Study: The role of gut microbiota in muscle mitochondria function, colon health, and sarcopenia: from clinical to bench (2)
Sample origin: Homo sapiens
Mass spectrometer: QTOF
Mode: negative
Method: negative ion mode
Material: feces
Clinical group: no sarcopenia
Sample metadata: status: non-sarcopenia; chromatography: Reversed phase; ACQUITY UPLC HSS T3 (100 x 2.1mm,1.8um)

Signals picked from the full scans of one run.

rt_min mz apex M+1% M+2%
6.89 837.547 6.2e3 45 10
6.89 799.570 5.0e3 40 11
6.89 492.256 4.6e3 23 -
6.89 507.204 2.6e3 37 -
6.89 355.248 1.2e3 - -
6.91 391.285 7.8e3 22 -
6.91 465.238 1.3e3 33 45
6.92 427.261 1.1e3 - -
6.97 219.845 3.8e3 - -
6.97 471.241 3.3e3 23 -
6.98 255.821 3.5e3 - -
6.98 221.843 2.3e3 - -
6.99 209.949 6.5e3 14 -
6.99 257.819 3.4e3 - -
6.99 259.816 1.1e3 - -
7.03 591.317 1.6e4 28 5
7.03 589.301 5.1e3 38 -
7.03 654.312 4.7e3 41 -
7.03 627.293 2.6e3 35 37
7.07 391.285 5.4e4 17 2
7.07 451.306 3.1e4 20 3
7.07 427.261 2.1e4 18 23
7.07 783.576 2.1e4 38 8
7.07 476.262 2.0e3 24 -
7.07 552.125 1.8e3 34 91
7.07 449.243 1.6e3 25 -
7.07 454.279 1.2e3 - -
7.11 553.318 1.2e3 40 -
7.17 591.317 2.1e4 26 4
7.17 654.312 5.6e3 35 9
7.17 589.301 5.6e3 32 -
7.17 627.293 3.7e3 32 35
7.17 613.298 1.5e3 31 -
7.17 293.175 1.7e3 - -
7.17 153.868 1.3e3 - -
7.22 157.123 2.1e3 - -
7.25 389.269 1.5e4 20 4
7.31 222.952 1.4e3 - -
7.32 215.165 6.7e3 - -
7.32 211.947 1.5e3 - -
